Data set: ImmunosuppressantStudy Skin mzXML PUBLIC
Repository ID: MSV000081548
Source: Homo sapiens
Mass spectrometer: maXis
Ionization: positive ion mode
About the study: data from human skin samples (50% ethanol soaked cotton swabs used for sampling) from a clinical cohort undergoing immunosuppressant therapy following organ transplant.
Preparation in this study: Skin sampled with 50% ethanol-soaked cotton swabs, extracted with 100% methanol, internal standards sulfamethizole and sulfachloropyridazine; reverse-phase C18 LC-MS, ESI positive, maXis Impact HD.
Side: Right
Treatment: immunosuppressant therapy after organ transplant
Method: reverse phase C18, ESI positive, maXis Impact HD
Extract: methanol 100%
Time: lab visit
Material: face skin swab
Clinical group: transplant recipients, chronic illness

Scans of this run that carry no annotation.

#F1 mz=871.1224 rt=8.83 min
strong (>30%): 117.0903 175.1326 215.1427 233.1738 505.3290
medium (5-30%): 115.0770 157.1225 234.1784 255.1562 273.1870 329.1462 371.2355 389.2473 447.2933 448.2998 500.3589 661.4553 871.1110

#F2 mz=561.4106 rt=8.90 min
strong (>30%): 561.4118
medium (5-30%): 559.3833 559.5125
weak (<5%): 79.0639 97.1024 100.1081 109.0776 123.1172 125.1340 191.1029 192.1836 204.0930 275.1272 279.1552 303.1884 313.2809 371.1980 513.3911

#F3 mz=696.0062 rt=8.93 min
strong (>30%): 115.1117 117.0899 173.1529 175.1322 231.1951 233.1727
medium (5-30%): 174.1555 232.1981 255.1551 313.1932 371.2357 387.2646 429.2812 545.3602 601.4205 621.4095 679.4584 693.4589

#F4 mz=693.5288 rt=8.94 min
strong (>30%): 115.1106 173.1522 231.1941
medium (5-30%): 117.0897 160.1370 175.1337 233.1730 347.2720 369.2645 371.2404 379.2426 427.2957 429.2791 485.3441 543.3885 690.5414 691.5095 691.5571

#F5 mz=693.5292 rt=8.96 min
strong (>30%): 115.1118 117.0909 173.1527
medium (5-30%): 115.0761 174.1546 175.1340 231.1959 233.1725 289.2361 349.2654 369.2625 371.2368 387.2710 427.2981 429.2802 445.3129 487.3237 691.5173

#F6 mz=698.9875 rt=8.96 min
strong (>30%): 698.9867
medium (5-30%): 173.1534
weak (<5%): 115.1114 116.1161 117.0904 231.1954 232.1979 261.1474 313.1967 329.1523 369.2600 371.2427 427.2995 429.2827 445.3134 487.3269 503.3574 543.3898

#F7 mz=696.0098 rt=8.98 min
strong (>30%): 115.1120 117.0907 173.1535 231.1954
medium (5-30%): 99.0804 174.1563 175.1330 185.1339 232.1970 233.1753 289.2386 311.2202 369.2630 371.2401 387.2702 427.3051 429.2826 445.3119

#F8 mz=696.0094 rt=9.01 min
strong (>30%): 115.1118 117.0906 173.1536
medium (5-30%): 174.1571 175.1308 214.1524 231.1970 232.1993 233.1747 311.2190 313.1960 369.2623 371.2404 427.3047 429.2819 445.3127 485.3404 487.3248

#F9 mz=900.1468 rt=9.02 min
strong (>30%): 99.0795 115.0778 117.0924 173.1520 175.1309 233.1740 291.2179 897.7133
medium (5-30%): 115.1129 186.1264 231.1979 389.2475 503.3201 545.3719 601.4401 621.4167 679.4714 897.6393

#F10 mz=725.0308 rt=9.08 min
strong (>30%): 115.1124 117.0910 173.1540 232.1999 429.2762
medium (5-30%): 168.1066 175.1331 231.1937 313.1562 329.1268 369.2587 411.3586 430.2793 445.3120 543.3927 545.3701 717.5053 721.5182

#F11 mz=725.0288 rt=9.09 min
strong (>30%): 173.1529 231.1950
medium (5-30%): 101.0949 115.1112 116.1157 117.0886 175.1300 214.1535 231.1640 232.1989 233.1724 289.2368 369.2667 371.2429 469.2663 487.3219 545.3580 718.5200

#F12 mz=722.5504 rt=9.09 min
strong (>30%): 115.1110 117.0908 173.1535 175.1335
medium (5-30%): 115.0751 123.0444 174.1574 231.1944 233.1745 283.2648 289.2325 369.2623 429.2842 543.3879 545.3633 601.4347 719.5050 720.5304

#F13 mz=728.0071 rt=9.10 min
strong (>30%): 728.0091
medium (5-30%): 117.0918 173.1539 231.1945 262.2501 311.2203 371.2381 429.2769
weak (<5%): 175.1336 233.1760 369.2572 417.2283 445.3110 469.2910 487.3261 503.3538 557.4675 725.5805

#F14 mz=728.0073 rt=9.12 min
strong (>30%): 728.0098
medium (5-30%): 115.1118 117.0898 173.1534 231.1953 429.2802
weak (<5%): 185.1351 233.1739 289.2381 311.2187 369.2593 427.3053 430.2902 487.3249 545.3735 659.4725 679.4688 725.5848

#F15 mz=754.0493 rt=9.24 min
strong (>30%): 173.1537 227.2002 231.1941 429.2867 438.7941 554.8666
medium (5-30%): 117.0888 175.1301 234.1754 237.1031 313.1961 321.1592 369.2591 371.2391 485.3383 612.4017 728.5058 751.4731

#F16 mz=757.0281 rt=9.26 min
strong (>30%): 757.0284
medium (5-30%): 117.0909 173.1524 231.1927 233.1752 387.2746 389.2451 429.2796 430.2864 487.3226 543.3872 601.4310 619.4406 753.5198
weak (<5%): 215.1585 311.2242 313.1977 738.5087

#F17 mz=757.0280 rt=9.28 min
strong (>30%): 757.0288
medium (5-30%): 115.1109 117.0908 173.1528 174.1565 255.1579 371.2369
weak (<5%): 223.0898 231.1913 311.2209 369.2589 405.1569 427.3031 429.2834 487.3218 543.3898 619.4387 737.5054

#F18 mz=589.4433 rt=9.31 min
strong (>30%): 589.4419
medium (5-30%): 197.0789 247.1514 257.0861 267.1156 283.2047 375.2497 587.4102 587.5011 587.5478
weak (<5%): 81.0668 124.0471 184.1068 205.0444 268.1647 319.1760 351.2725 368.9612

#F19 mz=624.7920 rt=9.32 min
strong (>30%): 622.0273
medium (5-30%): 133.1053 135.1136 173.1535 183.0645 212.1020 233.1743 247.9315 255.1229 299.1716 315.1532 345.2011 370.2539 411.3592 415.9667 525.3497 540.0006 623.0314

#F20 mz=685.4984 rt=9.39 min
strong (>30%): 401.2287 685.4988
medium (5-30%): 121.1016 135.0844 149.1028 271.1210 295.9633 309.2723 378.2495 381.1909 402.1711 402.2332 403.2347 447.2941 559.4297 683.4780 683.4934 683.6163

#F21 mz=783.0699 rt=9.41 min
strong (>30%): 115.1113 117.0907 173.1534 221.1497 779.5366
medium (5-30%): 124.0848 175.1343 231.1958 232.1125 233.1772 234.1814 307.1877 323.3142 501.2803 582.3826 763.8283 780.5607 780.8575

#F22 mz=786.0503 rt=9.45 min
strong (>30%): 786.0505
medium (5-30%): 115.1115 124.0849 173.1526 174.1606 185.1341 214.1516 231.1951 311.2176 369.2639 371.2405 501.2809 783.5868
weak (<5%): 117.0925 181.0850 216.9322 289.2264 531.3695

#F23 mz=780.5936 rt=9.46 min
strong (>30%): 115.1111 117.0901 173.1541 231.1949 233.1751
medium (5-30%): 115.0729 174.1553 175.1328 185.1367 232.2019 289.2390 307.2423 369.2640 371.2372 429.2805 445.3078 543.3840 561.3907

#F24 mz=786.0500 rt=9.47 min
strong (>30%): 173.1527 786.0483
medium (5-30%): 115.1104 117.0894 231.1953 369.2593 371.2408 429.2817 487.3209 775.5512
weak (<5%): 174.1572 214.1568 255.1587 311.2207 313.2002 427.3006 485.3488 659.4747

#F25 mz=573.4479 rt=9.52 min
strong (>30%): 233.1138
medium (5-30%): 95.0841 166.1270 227.1995 234.1185 251.1248 261.1448 291.2015 325.1577 413.2910 571.4360 571.5024 573.4436
weak (<5%): 119.0809 133.0871 405.1895 438.7938 487.4006

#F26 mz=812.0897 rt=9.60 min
strong (>30%): 117.0903 173.1518 175.1296 231.1949 233.1729 289.2384 371.2384 487.3244
medium (5-30%): 118.9697 125.0826 191.1605 255.2355 349.2631 369.2681 407.3209 755.7029 759.1996 809.6058

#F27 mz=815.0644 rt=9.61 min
strong (>30%): 815.0673
medium (5-30%): 115.1068 117.0918 173.1522 174.1551 231.1947 255.1512 267.1533 371.2416 429.2785 445.3147 487.2628 505.3350 726.6714 811.7224 812.0999 812.5955 812.6592

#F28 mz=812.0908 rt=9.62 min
strong (>30%): 115.1102 117.0893 173.1527 231.1941
medium (5-30%): 127.0817 174.1549 175.1326 214.1543 232.1931 233.1742 235.1255 369.2617 372.2485 387.2755 429.2860 430.2838 487.3531 488.3308

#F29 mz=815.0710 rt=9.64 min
strong (>30%): 815.0684
medium (5-30%): 115.1107 117.0878 173.1532 175.1316 231.1950 233.1725 255.1558 291.2152 372.2496 428.3191 429.2765 445.3052 485.3419 544.3915 811.5937 812.6110 813.5703

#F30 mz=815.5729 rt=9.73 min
strong (>30%): 173.1539 815.5770
medium (5-30%): 109.0984 115.1118 185.1350 231.1991 311.1169 369.2616 485.3350 486.3436 499.2447 503.3468 505.3459 587.4510 675.4684 811.5851 812.6061 813.5764

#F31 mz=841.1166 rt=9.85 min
strong (>30%): 115.1120 173.1529 485.3533 838.6451
medium (5-30%): 117.0901 159.1376 175.1320 191.1616 214.1555 231.1990 232.2001 235.1320 289.2409 313.2032 371.2439 427.3097 429.2852 487.3291

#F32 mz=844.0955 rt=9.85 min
strong (>30%): 844.0944
medium (5-30%): 115.1123 173.1541 185.1413 214.1545 231.1935 255.1570 429.2791 561.3826 587.4667 601.4386 687.4471 775.5483 793.5776 841.5978 841.6693 841.9114 842.1131
